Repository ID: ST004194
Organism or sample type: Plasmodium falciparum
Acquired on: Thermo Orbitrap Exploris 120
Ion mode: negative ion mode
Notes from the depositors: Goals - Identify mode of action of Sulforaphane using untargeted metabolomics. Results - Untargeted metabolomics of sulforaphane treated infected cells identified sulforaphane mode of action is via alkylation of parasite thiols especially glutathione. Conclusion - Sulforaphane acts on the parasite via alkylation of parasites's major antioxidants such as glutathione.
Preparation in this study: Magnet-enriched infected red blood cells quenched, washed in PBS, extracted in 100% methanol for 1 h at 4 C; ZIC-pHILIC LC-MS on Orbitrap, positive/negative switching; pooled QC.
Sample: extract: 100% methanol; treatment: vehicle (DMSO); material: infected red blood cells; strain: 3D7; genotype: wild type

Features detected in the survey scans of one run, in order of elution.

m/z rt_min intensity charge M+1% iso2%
194.869 5.59 8.8e4 - - -
293.185 5.59 8.4e4 - - -
208.062 5.59 6.4e4 - - -
224.093 5.59 6.1e4 - - -
205.160 5.60 3.5e5 - - -
132.929 5.60 2.4e5 - - -
125.899 5.60 1.0e5 - - -
481.332 5.60 7.0e4 - - -
223.028 5.62 3.0e5 - - -
297.047 5.63 1.8e5 - - -
293.187 5.63 9.4e4 - - -
860.538 5.63 8.7e4 - - -
277.177 5.63 7.3e4 - - -
277.193 5.63 7.1e4 - - -
239.060 5.65 5.3e5 1 8 -
309.175 5.65 7.2e4 - - -
393.263 5.65 6.8e4 - - -
110.025 5.65 5.9e4 - - -
87.617 5.66 2.0e5 - - -
133.087 5.68 2.7e5 - - -
783.502 5.68 1.1e5 - - -
91.030 5.71 4.3e5 - - -
496.307 5.72 8.9e4 - - -
77.014 5.72 7.5e4 - - -
182.010 5.72 7.0e4 - - -
87.617 5.74 2.1e5 - - -
200.174 5.75 6.5e4 - - -
175.097 5.77 1.2e5 - - -
405.263 5.77 1.1e5 - - -
222.085 5.77 7.1e4 - - -
295.183 5.78 1.9e5 - - -
833.519 5.78 1.4e5 - - -
339.185 5.78 8.6e4 - - -
143.035 5.78 7.2e4 - - -
93.020 5.78 6.5e4 - - -
291.164 5.80 7.7e4 - - -
233.155 5.80 7.3e4 - - -
153.992 5.80 7.2e4 - - -
691.458 5.81 1.6e5 - - -
189.132 5.81 1.2e5 - - -
293.206 5.81 9.5e4 - - -
793.542 5.83 6.3e4 - - -
953.858 5.84 8.0e4 - - -
115.004 5.84 6.9e4 - - -
92.022 5.84 6.2e4 - - -
593.355 5.84 5.8e4 - - -
404.761 5.86 1.7e5 - - -
298.247 5.86 7.7e4 - - -
135.971 5.87 3.1e5 - - -
207.012 5.87 1.4e5 - - -
625.418 5.87 9.6e4 - - -
93.020 5.87 8.2e4 - - -
496.326 5.87 8.1e4 - - -
361.260 5.87 8.1e4 - - -
390.273 5.87 6.4e4 - - -
221.155 5.89 6.7e5 - - -
571.368 5.89 9.1e4 - - -
261.113 5.89 8.3e4 - - -
333.207 5.89 5.9e4 - - -
294.199 5.89 5.9e4 - - -
235.121 5.91 5.6e5 - - -
228.205 5.91 4.4e5 - - -
319.231 5.91 3.4e5 - - -
367.224 5.91 3.0e5 1 24 -
285.134 5.91 1.4e5 - - -
307.212 5.91 1.4e5 - - -
462.246 5.91 1.3e5 - - -
230.155 5.91 1.2e5 - - -
213.186 5.91 9.7e4 - - -
850.554 5.91 8.2e4 - - -
705.473 5.91 7.2e4 - - -
661.395 5.91 6.9e4 - - -
112.052 5.91 6.4e4 - - -
93.034 5.92 1.2e5 - - -
266.151 5.92 6.1e4 - - -
400.253 5.94 3.8e5 - - -
309.171 5.94 1.6e5 - - -
211.098 5.94 1.5e5 - - -
342.134 5.94 1.3e5 - - -
435.227 5.94 1.0e5 - - -
280.183 5.94 8.6e4 - - -
250.145 5.94 8.2e4 - - -
688.414 5.94 6.4e4 - - -
329.288 5.94 5.9e4 - - -
381.203 5.95 5.4e5 1 20 -
196.984 5.95 2.2e5 - - -
392.761 5.95 1.7e5 - - -
859.535 5.95 1.6e5 - - -
220.147 5.95 1.4e5 - - -
277.145 5.95 1.1e5 - - -
275.093 5.95 9.4e4 - - -
416.761 5.95 8.6e4 - - -
277.177 5.95 6.7e4 - - -
277.194 5.95 6.4e4 - - -
84.009 5.95 6.3e4 - - -
692.461 5.95 6.0e4 - - -
206.163 5.95 6.0e4 - - -
325.185 5.95 5.9e4 - - -
393.769 5.97 3.7e5 - - -
87.617 5.97 2.8e5 - - -
